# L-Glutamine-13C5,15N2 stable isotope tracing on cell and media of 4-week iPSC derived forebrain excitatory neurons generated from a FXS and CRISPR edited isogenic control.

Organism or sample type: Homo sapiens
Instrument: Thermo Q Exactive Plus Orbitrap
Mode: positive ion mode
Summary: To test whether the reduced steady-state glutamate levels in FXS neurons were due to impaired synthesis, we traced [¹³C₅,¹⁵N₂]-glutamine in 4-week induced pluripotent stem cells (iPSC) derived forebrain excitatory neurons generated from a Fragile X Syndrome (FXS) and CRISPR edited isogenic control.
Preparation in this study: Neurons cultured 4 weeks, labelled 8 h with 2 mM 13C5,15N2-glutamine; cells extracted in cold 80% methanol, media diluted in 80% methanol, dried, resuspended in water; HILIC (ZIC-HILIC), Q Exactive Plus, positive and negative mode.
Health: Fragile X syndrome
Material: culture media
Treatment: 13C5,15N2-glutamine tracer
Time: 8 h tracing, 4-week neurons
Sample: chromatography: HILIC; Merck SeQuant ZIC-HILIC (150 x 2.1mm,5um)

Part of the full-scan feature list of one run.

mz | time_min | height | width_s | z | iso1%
125.038 | 13.11 | 2.3e5 | 326 | - | -
230.125 | 13.11 | 1.6e5 | 33 | - | -
201.160 | 13.11 | 6.7e4 | 39 | - | -
313.176 | 13.11 | 6.1e4 | 55 | - | -
135.114 | 13.11 | 5.7e4 | 25 | - | -
121.088 | 13.11 | 5.3e4 | 26 | - | -
175.194 | 13.11 | 5.3e4 | 23 | - | -
212.106 | 13.11 | 5.2e4 | 12 | - | -
159.077 | 13.11 | 5.0e4 | 27 | - | -
195.113 | 13.11 | 4.5e4 | 13 | - | -
429.278 | 13.14 | 5.6e4 | 22 | - | -
254.175 | 13.14 | 5.2e4 | 113 | - | -
183.113 | 13.14 | 4.6e4 | 26 | - | -
126.078 | 13.14 | 4.3e4 | 7 | - | -
281.939 | 13.14 | 4.1e4 | 13 | - | -
204.008 | 13.14 | 3.6e4 | 10 | - | -
142.098 | 13.14 | 3.5e4 | 12 | - | -
155.093 | 13.16 | 5.7e4 | 25 | - | -
168.066 | 13.16 | 5.5e4 | 169 | - | -
127.123 | 13.16 | 4.9e4 | 38 | - | -
244.033 | 13.16 | 4.7e4 | 9 | - | -
398.265 | 13.16 | 4.7e4 | 13 | - | -
173.092 | 13.16 | 4.6e4 | 43 | - | -
110.097 | 13.16 | 4.2e4 | 19 | - | -
213.094 | 13.16 | 4.2e4 | 49 | - | -
74.099 | 13.19 | 9.5e4 | 12 | - | -
232.170 | 13.19 | 5.0e4 | 51 | - | -
170.081 | 13.19 | 5.0e4 | 22 | - | -
181.122 | 13.19 | 4.9e4 | 9 | - | -
272.186 | 13.19 | 4.5e4 | 13 | - | -
107.071 | 13.19 | 4.1e4 | 12 | - | -
285.200 | 13.19 | 3.9e4 | 7 | - | -
181.031 | 13.21 | 6.8e4 | 36 | - | -
188.128 | 13.21 | 5.7e4 | 196 | - | -
107.086 | 13.21 | 4.9e4 | 10 | - | -
127.062 | 13.21 | 4.8e4 | 103 | - | -
191.093 | 13.21 | 4.7e4 | 32 | - | -
150.027 | 13.21 | 4.4e4 | 12 | - | -
192.175 | 13.21 | 3.9e4 | 9 | - | -
165.071 | 13.23 | 5.8e4 | 211 | - | -
200.128 | 13.23 | 5.0e4 | 54 | - | -
177.113 | 13.23 | 4.7e4 | 6 | - | -
133.076 | 13.23 | 4.7e4 | 51 | - | -
70.066 | 13.26 | 4.8e5 | 203 | - | -
146.092 | 13.26 | 9.3e4 | 30 | - | -
226.180 | 13.26 | 4.7e4 | 29 | - | -
203.184 | 13.26 | 4.6e4 | 10 | - | -
96.064 | 13.26 | 3.8e4 | 13 | - | -
171.077 | 13.26 | 3.4e4 | 10 | - | -
292.142 | 13.28 | 7.0e4 | 41 | - | -
178.086 | 13.28 | 6.0e4 | 107 | - | -
162.113 | 13.28 | 6.0e4 | 36 | - | -
186.149 | 13.28 | 5.8e4 | 17 | - | -
383.217 | 13.28 | 5.7e4 | 69 | - | -
167.154 | 13.28 | 5.4e4 | 25 | - | -
182.118 | 13.28 | 4.1e4 | 23 | - | -
212.128 | 13.28 | 3.9e4 | 14 | - | -
313.176 | 13.31 | 5.5e4 | 126 | - | -
280.169 | 13.31 | 5.0e4 | 35 | - | -
195.138 | 13.31 | 4.2e4 | 7 | - | -
195.088 | 13.31 | 3.6e4 | 12 | - | -
182.024 | 13.31 | 3.5e4 | 10 | - | -
112.087 | 13.36 | 7.3e5 | 41 | 1 | 6
242.907 | 13.36 | 9.0e4 | 101 | - | -
88.073 | 13.36 | 5.9e4 | 127 | - | -
212.165 | 13.36 | 4.9e4 | 104 | - | -
122.060 | 13.36 | 4.7e4 | 33 | - | -
135.067 | 13.36 | 4.4e4 | 23 | - | -
115.076 | 13.36 | 4.1e4 | 16 | - | -
89.108 | 13.38 | 5.4e5 | 59 | 1 | 7
244.033 | 13.38 | 5.5e4 | 55 | - | -
400.244 | 13.38 | 4.9e4 | 97 | - | -
85.040 | 13.38 | 4.4e4 | 23 | - | -
116.082 | 13.38 | 3.9e4 | 17 | - | -
152.057 | 13.40 | 4.5e4 | 28 | - | -
135.117 | 13.40 | 4.1e4 | 16 | - | -
135.081 | 13.40 | 3.6e4 | 7 | - | -
212.087 | 13.40 | 3.4e4 | 17 | - | -
166.065 | 13.43 | 1.7e5 | 330 | - | -
252.164 | 13.43 | 1.2e5 | 17 | - | -
358.233 | 13.45 | 4.4e4 | 29 | - | -
284.889 | 13.48 | 6.3e4 | 83 | - | -
157.989 | 13.48 | 5.2e4 | 56 | - | -
191.180 | 13.48 | 4.9e4 | 54 | - | -
300.984 | 13.48 | 4.6e4 | 64 | - | -
194.154 | 13.48 | 4.5e4 | 65 | - | -
373.322 | 13.48 | 4.2e4 | 20 | - | -
177.113 | 13.48 | 3.9e4 | 17 | - | -
137.065 | 13.48 | 3.9e4 | 12 | - | -
375.937 | 13.48 | 3.8e4 | 17 | - | -
281.939 | 13.48 | 3.8e4 | 22 | - | -
107.086 | 13.48 | 3.7e4 | 12 | - | -
141.077 | 13.48 | 3.6e4 | 13 | - | -
192.102 | 13.48 | 3.4e4 | 13 | - | -
94.046 | 13.50 | 6.6e4 | 94 | - | -
159.100 | 13.50 | 4.8e4 | 78 | - | -
192.175 | 13.50 | 4.2e4 | 22 | - | -
212.106 | 13.50 | 3.8e4 | 17 | - | -
145.934 | 13.52 | 4.8e4 | 41 | - | -
279.101 | 13.52 | 4.8e4 | 32 | - | -
205.004 | 13.55 | 5.3e4 | 88 | - | -
240.143 | 13.55 | 3.7e4 | 12 | - | -
83.050 | 13.57 | 4.1e4 | 25 | - | -
142.061 | 13.60 | 4.0e4 | 20 | - | -
198.149 | 13.60 | 3.4e4 | 10 | - | -
322.965 | 13.60 | 3.2e4 | 9 | - | -
236.899 | 13.62 | 4.7e4 | 16 | - | -
278.881 | 13.62 | 3.1e4 | 12 | - | -
204.923 | 13.65 | 5.5e4 | 132 | - | -
197.154 | 13.65 | 3.2e4 | 13 | - | -
354.035 | 13.67 | 3.3e4 | 10 | - | -
74.099 | 13.69 | 6.0e4 | 7 | - | -
340.884 | 13.72 | 5.7e4 | 56 | - | -
196.126 | 13.72 | 4.4e4 | 17 | - | -
133.076 | 13.72 | 3.4e4 | 7 | - | -
127.123 | 13.74 | 4.6e4 | 15 | - | -
213.148 | 13.74 | 3.3e4 | 13 | - | -
303.921 | 13.77 | 7.1e4 | 119 | - | -
300.892 | 13.77 | 6.6e4 | 69 | - | -
78.956 | 13.77 | 3.9e4 | 38 | - | -
107.086 | 13.77 | 3.5e4 | 9 | - | -
217.950 | 13.79 | 9.6e4 | 194 | - | -
242.999 | 13.79 | 8.9e4 | 167 | - | -
235.181 | 13.79 | 4.2e4 | 7 | - | -
209.190 | 13.81 | 3.4e4 | 17 | - | -
183.102 | 13.84 | 3.4e4 | 9 | - | -
220.925 | 13.86 | 2.0e5 | 207 | - | -
284.961 | 13.86 | 5.7e4 | 49 | - | -
150.055 | 13.86 | 4.3e4 | 43 | - | -
219.989 | 13.86 | 3.1e4 | 12 | - | -
164.067 | 13.89 | 9.6e5 | 365 | - | -
180.904 | 13.89 | 1.0e5 | 180 | - | -
168.113 | 13.91 | 5.8e4 | 174 | - | -
143.118 | 13.91 | 4.5e4 | 39 | - | -
160.116 | 13.91 | 4.5e4 | 45 | - | -
389.345 | 13.91 | 4.1e4 | 38 | - | -
133.101 | 13.91 | 3.8e4 | 39 | - | -
223.955 | 13.94 | 1.7e5 | 198 | - | -
130.050 | 13.94 | 5.9e4 | 132 | - | -
167.107 | 13.94 | 5.8e4 | 100 | - | -
206.190 | 13.94 | 5.1e4 | 103 | - | -
308.091 | 13.94 | 5.0e4 | 35 | - | -
228.123 | 13.94 | 4.3e4 | 23 | - | -
110.097 | 13.94 | 4.2e4 | 13 | - | -
311.269 | 13.94 | 4.0e4 | 46 | - | -
163.087 | 13.94 | 3.9e4 | 14 | - | -
128.082 | 13.96 | 1.8e5 | 122 | - | -
201.973 | 13.96 | 1.5e5 | 191 | - | -
178.086 | 13.96 | 5.2e4 | 26 | - | -
112.040 | 13.96 | 4.8e4 | 25 | - | -
155.093 | 13.96 | 4.4e4 | 7 | - | -
221.074 | 13.96 | 4.4e4 | 26 | - | -
191.093 | 13.96 | 4.2e4 | 6 | - | -
268.212 | 13.98 | 7.6e4 | 69 | - | -
139.098 | 13.98 | 7.0e4 | 82 | - | -
85.040 | 13.98 | 5.6e4 | 138 | - | -
235.180 | 13.98 | 5.2e4 | 62 | - | -
71.069 | 13.98 | 3.6e4 | 10 | - | -
398.265 | 13.98 | 3.4e4 | 30 | - | -
167.093 | 14.01 | 8.0e4 | 167 | - | -
170.092 | 14.01 | 6.5e4 | 93 | - | -
281.164 | 14.01 | 5.2e4 | 12 | - | -
181.108 | 14.01 | 5.1e4 | 59 | - | -
185.165 | 14.01 | 4.6e4 | 29 | - | -
133.105 | 14.01 | 4.4e4 | 36 | - | -
121.101 | 14.01 | 3.5e4 | 12 | - | -
178.098 | 14.03 | 6.2e4 | 191 | - | -
197.009 | 14.03 | 5.3e4 | 69 | - | -
296.926 | 14.03 | 4.9e4 | 14 | - | -
119.090 | 14.03 | 4.5e4 | 68 | - | -
195.974 | 14.03 | 4.5e4 | 54 | - | -
454.870 | 14.03 | 4.3e4 | 38 | - | -
134.071 | 14.06 | 9.2e4 | 109 | - | -
128.144 | 14.06 | 7.1e4 | 106 | - | -
195.088 | 14.06 | 6.2e4 | 152 | - | -
164.093 | 14.06 | 5.4e4 | 232 | - | -
135.067 | 14.06 | 5.3e4 | 59 | - | -
142.098 | 14.06 | 5.3e4 | 94 | - | -
201.160 | 14.06 | 5.0e4 | 46 | - | -
181.122 | 14.06 | 4.6e4 | 41 | - | -
162.929 | 14.06 | 4.1e4 | 20 | - | -
209.165 | 14.06 | 4.0e4 | 36 | - | -
145.108 | 14.08 | 1.8e5 | 23 | - | -
166.123 | 14.08 | 6.0e4 | 169 | - | -
286.310 | 14.08 | 5.4e4 | 91 | - | -
215.158 | 14.08 | 5.1e4 | 165 | - | -
240.143 | 14.08 | 5.1e4 | 36 | - | -
326.280 | 14.08 | 5.0e4 | 85 | - | -
173.129 | 14.10 | 6.4e4 | 174 | - | -
193.108 | 14.10 | 5.1e4 | 190 | - | -
230.175 | 14.10 | 4.9e4 | 43 | - | -
141.077 | 14.10 | 4.7e4 | 42 | - | -
86.084 | 14.10 | 4.0e4 | 22 | - | -
105.111 | 14.10 | 3.9e4 | 13 | - | -
212.212 | 14.13 | 4.6e4 | 85 | - | -
173.117 | 14.13 | 4.1e4 | 17 | - | -
186.113 | 14.15 | 7.4e4 | 156 | - | -
159.077 | 14.15 | 6.1e4 | 43 | - | -
216.123 | 14.15 | 5.5e4 | 174 | - | -
150.066 | 14.15 | 5.3e4 | 117 | - | -
